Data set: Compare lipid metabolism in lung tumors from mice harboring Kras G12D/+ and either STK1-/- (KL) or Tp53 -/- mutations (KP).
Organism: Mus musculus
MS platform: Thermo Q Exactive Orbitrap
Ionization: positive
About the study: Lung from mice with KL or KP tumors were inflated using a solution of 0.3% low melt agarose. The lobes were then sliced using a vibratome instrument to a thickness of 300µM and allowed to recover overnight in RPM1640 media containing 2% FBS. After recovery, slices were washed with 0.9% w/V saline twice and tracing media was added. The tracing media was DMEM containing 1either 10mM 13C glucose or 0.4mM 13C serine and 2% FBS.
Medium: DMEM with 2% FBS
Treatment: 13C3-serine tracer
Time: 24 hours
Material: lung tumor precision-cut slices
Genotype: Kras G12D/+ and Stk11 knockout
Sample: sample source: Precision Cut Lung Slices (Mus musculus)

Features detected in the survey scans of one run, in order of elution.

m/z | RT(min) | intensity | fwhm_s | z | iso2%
1098.774 | 13.21 | 2.1e6 | 5 | 1 | -
681.485 | 13.21 | 1.7e6 | 6 | 1 | -
667.518 | 13.21 | 1.2e6 | 6 | - | -
620.598 | 13.21 | 1.1e6 | 5 | - | -
960.734 | 13.21 | 9.4e5 | 6 | 1 | -
640.530 | 13.22 | 6.1e5 | 5 | - | -
825.684 | 13.23 | 5.4e6 | 7 | 1 | 17
773.625 | 13.23 | 2.7e6 | 8 | - | -
693.545 | 13.23 | 1.1e6 | 11 | 1 | -
702.589 | 13.23 | 1.1e6 | 7 | 1 | -
715.528 | 13.23 | 9.7e5 | 13 | - | -
721.558 | 13.23 | 6.8e5 | 11 | - | -
666.545 | 13.24 | 1.8e6 | 6 | 1 | -
806.648 | 13.24 | 1.4e6 | 5 | - | -
1136.804 | 13.24 | 1.3e6 | 6 | 1 | -
608.527 | 13.24 | 1.3e6 | 5 | - | -
712.579 | 13.24 | 1.3e6 | 10 | - | -
827.663 | 13.24 | 1.2e6 | 7 | - | -
1003.844 | 13.24 | 1.0e6 | 14 | 1 | -
872.638 | 13.24 | 7.3e5 | 21 | - | -
708.545 | 13.24 | 6.5e5 | 19 | - | -
613.519 | 13.24 | 6.5e5 | 12 | - | -
717.607 | 13.24 | 6.4e5 | 4 | - | -
1026.849 | 13.24 | 5.7e5 | 15 | - | -
583.509 | 13.24 | 5.7e5 | 8 | - | -
848.617 | 13.25 | 5.8e6 | 5 | 1 | 19
563.504 | 13.25 | 5.7e6 | 5 | 1 | 8
891.811 | 13.25 | 4.9e6 | 18 | 1 | 24
598.541 | 13.25 | 4.6e6 | 5 | 1 | -
1074.774 | 13.25 | 3.2e6 | 6 | 1 | 28
723.685 | 13.25 | 1.4e6 | 25 | - | -
906.792 | 13.25 | 1.2e6 | 11 | - | -
913.842 | 13.25 | 1.2e6 | 24 | 1 | -
621.486 | 13.25 | 1.0e6 | 5 | - | -
745.622 | 13.25 | 8.5e5 | 6 | - | -
871.715 | 13.25 | 7.7e5 | 10 | - | -
883.834 | 13.25 | 5.9e5 | 12 | - | -
888.801 | 13.26 | 4.9e6 | 18 | - | -
766.655 | 13.26 | 2.2e6 | 6 | 1 | 32
775.668 | 13.26 | 1.5e6 | 6 | 1 | -
626.572 | 13.26 | 1.5e6 | 10 | 1 | -
718.610 | 13.26 | 7.3e5 | 7 | - | -
909.770 | 13.26 | 7.2e5 | 5 | - | -
732.591 | 13.27 | 3.2e6 | 6 | 1 | -
846.637 | 13.27 | 2.7e6 | 8 | 1 | -
855.741 | 13.27 | 2.5e6 | 9 | - | -
657.486 | 13.27 | 1.8e6 | 4 | 1 | -
874.725 | 13.27 | 1.6e6 | 7 | 1 | -
716.604 | 13.27 | 1.5e6 | 4 | - | -
691.528 | 13.27 | 1.4e6 | 5 | 1 | -
648.556 | 13.27 | 1.3e6 | 6 | 1 | -
807.651 | 13.27 | 6.9e5 | 5 | - | -
826.571 | 13.27 | 6.6e5 | 5 | - | -
684.577 | 13.27 | 6.4e5 | 6 | - | -
860.758 | 13.27 | 6.4e5 | 13 | - | -
894.792 | 13.27 | 5.7e5 | 13 | - | -
956.864 | 13.27 | 1.5e6 | 20 | - | -
907.795 | 13.27 | 9.8e5 | 9 | - | -
632.598 | 13.27 | 9.5e5 | 6 | - | -
905.758 | 13.27 | 5.9e5 | 15 | 1 | -
917.732 | 13.27 | 5.8e5 | 9 | - | -
832.664 | 13.28 | 1.5e6 | 6 | 1 | 37
614.587 | 13.28 | 7.4e5 | 5 | - | -
941.829 | 13.28 | 6.0e5 | 11 | - | -
669.545 | 13.29 | 2.3e6 | 9 | 1 | -
938.818 | 13.29 | 6.4e5 | 15 | - | -
682.635 | 13.29 | 6.1e5 | 4 | - | -
792.671 | 13.30 | 4.0e6 | 5 | 1 | 31
630.618 | 13.30 | 1.1e6 | 5 | - | -
850.669 | 13.31 | 3.1e6 | 6 | 1 | 16
651.535 | 13.31 | 1.2e6 | 7 | 1 | -
1124.789 | 13.31 | 9.7e5 | 6 | - | -
748.585 | 13.31 | 7.7e5 | 9 | - | -
648.629 | 13.31 | 7.6e5 | 4 | - | -
631.622 | 13.31 | 7.0e5 | 4 | - | -
801.686 | 13.32 | 2.8e6 | 6 | 1 | 33
642.545 | 13.32 | 2.8e6 | 7 | 1 | -
828.647 | 13.32 | 7.3e5 | 13 | - | -
630.546 | 13.33 | 1.4e6 | 7 | 1 | -
1603.356 | 13.33 | 1.4e6 | 6 | - | -
595.585 | 13.33 | 1.3e6 | 5 | - | -
1050.774 | 13.33 | 1.2e6 | 6 | 1 | -
668.561 | 13.33 | 8.9e5 | 6 | 1 | -
1574.328 | 13.33 | 7.7e5 | 3 | 1 | -
830.606 | 13.34 | 1.7e6 | 7 | 1 | -
552.571 | 13.34 | 5.8e5 | 6 | - | -
872.734 | 13.34 | 6.9e5 | 4 | - | -
1637.854 | 13.34 | 6.3e5 | 6 | - | -
821.734 | 13.34 | 6.3e5 | 6 | - | -
1600.346 | 13.35 | 5.0e6 | 6 | 1 | 67
576.571 | 13.35 | 2.9e6 | 7 | 1 | 19
594.582 | 13.35 | 2.8e6 | 6 | - | -
852.646 | 13.35 | 1.8e6 | 10 | 1 | -
1547.247 | 13.35 | 1.4e6 | 6 | 1 | -
1026.774 | 13.35 | 1.0e6 | 7 | - | -
1650.350 | 13.35 | 1.0e6 | 5 | - | -
1593.268 | 13.36 | 1.1e6 | 5 | 1 | 52
1242.508 | 13.37 | 1.1e6 | 4 | - | -
1679.340 | 13.37 | 9.1e5 | 6 | 1 | 65
1638.352 | 13.37 | 8.5e5 | 4 | - | -
940.680 | 13.37 | 6.5e5 | 9 | - | -
848.652 | 13.38 | 3.2e6 | 8 | - | -
851.641 | 13.38 | 3.1e6 | 12 | - | -
833.157 | 13.38 | 1.0e6 | 6 | - | -
1635.419 | 13.38 | 9.5e5 | 6 | 1 | 58
737.591 | 13.38 | 9.2e5 | 9 | - | -
1648.345 | 13.38 | 8.8e5 | 4 | 1 | -
1575.273 | 13.38 | 8.0e5 | 4 | - | -
1027.778 | 13.38 | 6.8e5 | 11 | - | -
1603.307 | 13.39 | 6.8e5 | 8 | - | -
1100.789 | 13.39 | 6.6e5 | 6 | - | -
1549.254 | 13.39 | 5.8e5 | 6 | - | -
824.615 | 13.40 | 5.2e6 | 6 | 1 | 24
618.546 | 13.40 | 2.8e6 | 6 | 1 | -
756.589 | 13.40 | 1.9e6 | 15 | - | -
736.589 | 13.40 | 1.0e6 | 8 | - | -
798.639 | 13.40 | 6.8e5 | 10 | - | -
1243.011 | 13.40 | 5.7e5 | 7 | - | -
849.657 | 13.40 | 2.0e6 | 8 | - | -
878.880 | 13.40 | 7.8e5 | 18 | - | -
845.725 | 13.41 | 1.4e6 | 18 | - | -
742.621 | 13.41 | 6.5e5 | 9 | - | -
728.603 | 13.41 | 6.4e5 | 9 | - | -
631.529 | 13.41 | 6.0e5 | 4 | - | -
757.594 | 13.42 | 1.1e6 | 14 | - | -
626.635 | 13.42 | 1.1e6 | 6 | - | -
908.829 | 13.42 | 8.5e5 | 14 | - | -
649.623 | 13.43 | 1.2e6 | 5 | 1 | -
812.618 | 13.43 | 8.4e5 | 15 | - | -
933.811 | 13.44 | 1.9e6 | 30 | - | -
648.556 | 13.44 | 1.5e6 | 6 | 1 | -
872.859 | 13.44 | 1.2e6 | 15 | - | -
648.620 | 13.44 | 1.1e6 | 5 | - | -
644.562 | 13.44 | 7.0e5 | 7 | 1 | -
772.623 | 13.44 | 6.4e5 | 7 | - | -
808.583 | 13.44 | 5.7e5 | 11 | - | -
806.608 | 13.45 | 3.9e6 | 9 | 1 | 21
860.819 | 13.45 | 3.6e6 | 16 | - | -
889.805 | 13.45 | 3.2e6 | 15 | 1 | -
608.625 | 13.45 | 1.0e6 | 6 | - | -
905.758 | 13.45 | 7.4e5 | 19 | 1 | -
864.832 | 13.46 | 3.4e6 | 17 | - | -
611.561 | 13.46 | 1.7e6 | 5 | 1 | -
646.598 | 13.46 | 1.6e6 | 4 | 1 | -
651.553 | 13.46 | 1.5e6 | 5 | 1 | -
888.646 | 13.46 | 1.5e6 | 6 | 1 | -
909.832 | 13.46 | 9.7e5 | 16 | - | -
1429.265 | 13.46 | 8.8e5 | 6 | - | -
935.817 | 13.46 | 6.0e5 | 5 | - | -
880.775 | 13.47 | 6.0e6 | 16 | 1 | -
1160.003 | 13.47 | 5.8e6 | 5 | 1 | 38
867.842 | 13.47 | 3.4e6 | 15 | - | -
782.607 | 13.47 | 3.0e6 | 9 | 1 | -
800.654 | 13.47 | 2.9e6 | 14 | - | -
932.807 | 13.47 | 2.8e6 | 18 | - | -
873.862 | 13.47 | 2.0e6 | 15 | 1 | 63
1427.259 | 13.47 | 1.4e6 | 4 | - | -
857.748 | 13.47 | 1.1e6 | 15 | - | -
590.522 | 13.47 | 9.2e5 | 6 | - | -
876.733 | 13.47 | 5.8e5 | 10 | - | -
607.470 | 13.47 | 4.4e6 | 5 | 1 | -
862.826 | 13.47 | 3.9e6 | 18 | - | -
774.601 | 13.47 | 2.4e6 | 6 | 1 | -
874.670 | 13.47 | 2.3e6 | 7 | 1 | -
909.769 | 13.47 | 9.6e5 | 13 | - | -
796.666 | 13.47 | 6.0e5 | 8 | - | -
510.497 | 13.48 | 2.2e6 | 6 | 1 | -
1155.049 | 13.48 | 1.0e6 | 5 | - | -
850.634 | 13.48 | 7.0e5 | 7 | - | -
1424.249 | 13.48 | 6.6e5 | 6 | 1 | -
750.544 | 13.48 | 6.0e5 | 7 | - | -
624.556 | 13.49 | 2.5e6 | 7 | 1 | -
871.856 | 13.49 | 1.7e6 | 20 | - | -
1428.262 | 13.49 | 9.7e5 | 6 | - | -
861.823 | 13.50 | 6.4e6 | 17 | - | -
857.809 | 13.50 | 4.6e6 | 19 | 1 | -
600.520 | 13.50 | 1.9e6 | 7 | - | -
801.658 | 13.50 | 1.7e6 | 13 | 1 | -
786.684 | 13.50 | 1.7e6 | 4 | 1 | 94
589.519 | 13.50 | 1.5e6 | 7 | - | -
877.878 | 13.50 | 9.8e5 | 19 | - | -
555.516 | 13.50 | 9.7e5 | 8 | - | -
879.883 | 13.50 | 8.3e5 | 20 | 1 | -
509.493 | 13.51 | 5.6e6 | 6 | - | -
527.504 | 13.51 | 4.1e6 | 6 | 1 | -
902.808 | 13.51 | 4.1e6 | 19 | - | -
544.531 | 13.51 | 2.5e6 | 5 | 1 | -
914.850 | 13.51 | 7.1e5 | 15 | - | -
859.815 | 13.52 | 5.9e6 | 17 | - | -
858.751 | 13.52 | 5.7e6 | 16 | 1 | -
869.848 | 13.52 | 1.9e6 | 18 | 1 | -
915.851 | 13.52 | 6.8e5 | 31 | - | -
758.605 | 13.52 | 6.3e5 | 5 | - | -
863.829 | 13.53 | 5.6e6 | 17 | - | -
730.352 | 13.53 | 1.9e6 | 3 | 1 | -
875.728 | 13.53 | 1.4e6 | 14 | - | -
957.742 | 13.53 | 1.0e6 | 4 | - | -
676.551 | 13.53 | 9.4e5 | 5 | - | -
911.840 | 13.53 | 7.9e5 | 17 | - | -
632.634 | 13.53 | 7.2e5 | 6 | - | -
865.836 | 13.54 | 4.3e6 | 17 | 1 | -
855.741 | 13.54 | 3.7e6 | 14 | 1 | -
868.847 | 13.54 | 1.6e6 | 17 | - | -
908.767 | 13.54 | 1.5e6 | 15 | - | -
996.733 | 13.54 | 1.1e6 | 6 | 1 | -
1050.774 | 13.54 | 1.1e6 | 5 | - | -
934.813 | 13.54 | 8.8e5 | 8 | - | -
985.898 | 13.54 | 7.1e5 | 11 | - | -
957.865 | 13.54 | 6.8e5 | 21 | - | -
885.731 | 13.54 | 6.2e5 | 7 | - | -
1034.911 | 13.54 | 6.1e5 | 12 | - | -
830.709 | 13.54 | 1.8e6 | 6 | 1 | -
895.817 | 13.54 | 6.4e5 | 13 | - | -
578.587 | 13.54 | 5.8e5 | 5 | - | -
644.551 | 13.55 | 4.1e6 | 5 | - | -
874.724 | 13.55 | 2.1e6 | 17 | - | -
956.740 | 13.55 | 1.4e6 | 6 | - | -
579.582 | 13.55 | 9.3e5 | 8 | 1 | -
674.572 | 13.55 | 7.7e5 | 7 | - | -
809.626 | 13.56 | 7.3e5 | 4 | - | -
650.645 | 13.56 | 5.8e5 | 7 | - | -
568.530 | 13.57 | 1.5e6 | 6 | - | -
964.739 | 13.57 | 7.1e5 | 8 | 1 | -
862.687 | 13.58 | 1.1e6 | 9 | - | -
800.617 | 13.59 | 2.9e6 | 7 | 1 | 24
833.711 | 13.59 | 2.5e6 | 6 | 1 | 20
812.697 | 13.59 | 2.3e6 | 6 | - | -
663.475 | 13.59 | 2.0e6 | 5 | 1 | -
860.758 | 13.59 | 1.3e6 | 14 | - | -
787.606 | 13.59 | 1.2e6 | 18 | - | -
907.823 | 13.59 | 1.1e6 | 17 | - | -
872.718 | 13.59 | 9.6e5 | 15 | - | -
968.753 | 13.59 | 5.9e5 | 8 | - | -
864.709 | 13.60 | 2.1e6 | 8 | - | -
798.682 | 13.60 | 1.7e6 | 5 | 1 | -
712.572 | 13.60 | 1.1e6 | 5 | 1 | -
654.545 | 13.60 | 9.7e5 | 6 | 1 | -
828.649 | 13.60 | 6.1e5 | 4 | - | -
780.553 | 13.60 | 5.7e5 | 28 | - | -
850.669 | 13.61 | 5.8e6 | 8 | 1 | 18
867.717 | 13.61 | 3.5e6 | 10 | 1 | -
712.588 | 13.61 | 3.1e6 | 13 | 1 | -
861.682 | 13.61 | 2.2e6 | 8 | - | -
917.733 | 13.61 | 2.0e6 | 12 | - | -
848.616 | 13.61 | 1.7e6 | 6 | 1 | -
914.723 | 13.61 | 1.3e6 | 12 | 1 | -
824.734 | 13.61 | 7.7e5 | 5 | - | -
1501.348 | 13.61 | 7.1e5 | 5 | - | -
633.564 | 13.61 | 5.9e5 | 5 | - | -
596.598 | 13.61 | 3.1e6 | 6 | - | -
756.552 | 13.61 | 1.4e6 | 28 | - | -
825.737 | 13.61 | 8.2e5 | 9 | 1 | -
786.770 | 13.61 | 6.4e5 | 10 | - | -
780.672 | 13.61 | 5.9e5 | 6 | - | -
981.850 | 13.61 | 5.8e5 | 17 | - | -
820.721 | 13.62 | 6.3e6 | 24 | 1 | 14
598.605 | 13.62 | 2.9e6 | 5 | 1 | -
1212.035 | 13.62 | 2.1e6 | 4 | 1 | 38
597.601 | 13.62 | 2.1e6 | 5 | - | -
1504.357 | 13.62 | 1.3e6 | 6 | - | -
865.712 | 13.62 | 1.2e6 | 9 | - | -
1263.118 | 13.62 | 1.1e6 | 4 | 1 | 55
1026.775 | 13.62 | 1.1e6 | 4 | 1 | -
633.485 | 13.63 | 2.5e6 | 5 | 1 | -
1314.202 | 13.63 | 1.8e6 | 4 | 1 | 48
610.592 | 13.63 | 1.5e6 | 6 | 1 | -
871.714 | 13.63 | 1.3e6 | 18 | - | -
918.737 | 13.63 | 1.3e6 | 11 | - | -
632.561 | 13.63 | 1.0e6 | 6 | - | -
793.614 | 13.63 | 7.1e5 | 10 | - | -
645.545 | 13.64 | 6.3e6 | 5 | 1 | 9
890.663 | 13.64 | 4.0e6 | 7 | 1 | -
667.527 | 13.64 | 3.5e6 | 6 | - | -
826.669 | 13.64 | 3.2e6 | 10 | - | -
684.569 | 13.64 | 3.0e6 | 5 | 1 | -
705.661 | 13.64 | 1.8e6 | 6 | 1 | -
823.729 | 13.64 | 1.0e6 | 8 | - | -
1292.221 | 13.64 | 9.8e5 | 4 | 1 | 42
757.555 | 13.64 | 8.4e5 | 19 | - | -
788.544 | 13.64 | 8.0e5 | 43 | - | -
738.589 | 13.64 | 5.8e5 | 3 | - | -
553.519 | 13.65 | 3.9e6 | 7 | - | -
1076.790 | 13.65 | 2.3e6 | 6 | 1 | 24
536.512 | 13.65 | 2.1e6 | 7 | - | -
1002.774 | 13.65 | 1.9e6 | 6 | 1 | -
764.523 | 13.65 | 9.1e5 | 7 | - | -
650.572 | 13.65 | 7.6e5 | 6 | - | -
615.535 | 13.65 | 7.3e5 | 9 | - | -
769.773 | 13.65 | 7.2e5 | 9 | - | -
827.744 | 13.65 | 6.6e5 | 13 | - | -
1505.361 | 13.66 | 1.1e6 | 6 | 1 | -
626.536 | 13.67 | 2.2e6 | 6 | - | -
827.672 | 13.67 | 1.7e6 | 8 | 1 | -
535.509 | 13.68 | 4.9e6 | 8 | - | -
570.546 | 13.68 | 4.0e6 | 6 | 1 | -
874.632 | 13.68 | 2.0e6 | 6 | 1 | 19
554.523 | 13.68 | 1.7e6 | 7 | - | -
974.817 | 13.68 | 1.0e6 | 25 | - | -
900.684 | 13.68 | 9.4e5 | 5 | - | -
955.833 | 13.68 | 8.0e5 | 22 | - | -
778.692 | 13.68 | 7.7e5 | 14 | 1 | -
804.780 | 13.68 | 1.6e6 | 11 | 1 | -
752.716 | 13.68 | 1.3e6 | 11 | - | -
781.702 | 13.68 | 1.1e6 | 14 | - | -
763.753 | 13.68 | 9.6e5 | 9 | 1 | -
883.794 | 13.68 | 6.0e5 | 7 | - | -
651.534 | 13.69 | 3.2e6 | 6 | - | -
823.667 | 13.69 | 2.8e6 | 7 | 1 | -
858.791 | 13.69 | 2.6e6 | 25 | - | -
755.727 | 13.69 | 1.2e6 | 14 | 1 | 101
761.746 | 13.69 | 1.1e6 | 12 | - | -
669.545 | 13.70 | 6.4e6 | 5 | 1 | 8
691.527 | 13.70 | 5.3e6 | 7 | 1 | 16
824.616 | 13.70 | 3.7e6 | 6 | 1 | 24
741.680 | 13.70 | 2.5e6 | 13 | - | -
753.720 | 13.70 | 1.9e6 | 12 | - | -
750.710 | 13.70 | 1.5e6 | 12 | - | -
639.476 | 13.70 | 1.2e6 | 6 | 1 | -
707.501 | 13.70 | 8.8e5 | 5 | 1 | -
640.624 | 13.70 | 8.6e5 | 7 | - | -
767.767 | 13.70 | 6.8e5 | 11 | - | -
745.693 | 13.71 | 2.2e6 | 13 | 1 | -
918.686 | 13.71 | 1.0e6 | 7 | - | -
583.509 | 13.71 | 8.9e5 | 9 | - | -
760.743 | 13.71 | 8.6e5 | 10 | - | -
658.576 | 13.71 | 8.2e5 | 7 | - | -
667.498 | 13.71 | 7.3e5 | 5 | - | -
853.657 | 13.71 | 6.7e5 | 6 | 1 | -
509.472 | 13.71 | 6.6e5 | 6 | - | -
722.594 | 13.71 | 6.4e5 | 6 | - | -
700.551 | 13.73 | 2.7e6 | 7 | 1 | 14
916.679 | 13.74 | 5.8e6 | 7 | 1 | -
622.613 | 13.74 | 2.5e6 | 6 | - | -
623.617 | 13.74 | 1.7e6 | 6 | - | -
608.598 | 13.74 | 1.2e6 | 4 | 1 | -
759.740 | 13.74 | 1.1e6 | 12 | - | -
654.596 | 13.74 | 7.9e5 | 6 | - | -
762.751 | 13.74 | 7.5e5 | 11 | - | -
668.561 | 13.75 | 6.1e6 | 6 | 1 | -
951.821 | 13.75 | 5.7e6 | 29 | 1 | 62
740.676 | 13.75 | 5.0e6 | 13 | - | -
751.713 | 13.75 | 1.9e6 | 12 | - | -
747.700 | 13.75 | 1.7e6 | 12 | 1 | 109
1052.789 | 13.75 | 1.6e6 | 7 | 1 | 27
740.523 | 13.75 | 1.6e6 | 5 | 1 | -
742.683 | 13.75 | 1.5e6 | 10 | - | -
624.620 | 13.75 | 1.4e6 | 6 | 1 | -
754.724 | 13.75 | 1.1e6 | 13 | - | -
590.587 | 13.75 | 1.1e6 | 4 | - | -
1276.045 | 13.75 | 1.0e6 | 3 | 1 | -
765.760 | 13.75 | 9.3e5 | 12 | - | -
941.827 | 13.75 | 8.1e5 | 29 | - | -
666.639 | 13.75 | 5.7e6 | 6 | 1 | 11
810.682 | 13.75 | 1.1e6 | 6 | - | -
962.757 | 13.75 | 9.8e5 | 6 | 1 | -
834.791 | 13.75 | 7.9e5 | 24 | - | -
941.859 | 13.75 | 7.4e5 | 12 | - | -
825.676 | 13.75 | 5.8e5 | 13 | - | -
850.633 | 13.76 | 6.7e6 | 6 | 1 | 20
660.558 | 13.76 | 1.9e6 | 8 | 1 | -
933.833 | 13.76 | 1.4e6 | 8 | 1 | -
939.853 | 13.76 | 1.2e6 | 18 | - | -
877.687 | 13.76 | 1.0e6 | 9 | - | -
726.588 | 13.76 | 5.8e5 | 11 | - | -
945.731 | 13.77 | 8.7e5 | 15 | - | -
849.682 | 13.77 | 7.2e5 | 15 | - | -
872.614 | 13.77 | 5.7e5 | 6 | - | -
764.609 | 13.78 | 6.2e5 | 8 | - | -
888.645 | 13.78 | 6.0e5 | 9 | - | -
621.546 | 13.79 | 3.0e6 | 13 | - | -
580.539 | 13.79 | 2.6e6 | 5 | 1 | -
935.838 | 13.79 | 1.3e6 | 20 | 1 | -
599.502 | 13.80 | 2.1e6 | 7 | 1 | -
1028.790 | 13.80 | 1.8e6 | 6 | 1 | 33
876.684 | 13.80 | 1.7e6 | 8 | - | -
948.741 | 13.80 | 1.2e6 | 16 | - | -
940.856 | 13.80 | 6.5e5 | 12 | - | -
702.567 | 13.80 | 6.2e5 | 6 | - | -
815.554 | 13.80 | 5.8e5 | 34 | - | -
840.575 | 13.80 | 5.7e5 | 24 | - | -
826.633 | 13.81 | 3.6e6 | 8 | 1 | -
712.588 | 13.81 | 2.2e6 | 6 | - | -
931.832 | 13.81 | 1.9e6 | 26 | 1 | -
859.794 | 13.81 | 1.7e6 | 21 | 1 | -
772.666 | 13.81 | 8.5e5 | 11 | 1 | -
736.609 | 13.81 | 7.9e5 | 10 | 1 | -
521.493 | 13.81 | 6.8e5 | 6 | - | -
1033.746 | 13.81 | 5.9e5 | 2 | - | -
955.773 | 13.81 | 7.5e5 | 14 | 1 | -
808.622 | 13.82 | 4.2e6 | 6 | 1 | 16
674.572 | 13.82 | 6.1e5 | 7 | - | -
946.734 | 13.82 | 5.8e5 | 13 | - | -
932.767 | 13.83 | 4.4e6 | 15 | 1 | 28
772.274 | 13.83 | 3.4e6 | 5 | 1 | 50
672.629 | 13.83 | 3.3e6 | 6 | 1 | -
654.618 | 13.83 | 2.3e6 | 7 | - | -
683.501 | 13.83 | 2.2e6 | 5 | 1 | -
954.830 | 13.83 | 1.9e6 | 28 | - | -
676.551 | 13.83 | 1.7e6 | 6 | 1 | -
937.845 | 13.83 | 1.3e6 | 18 | 1 | -
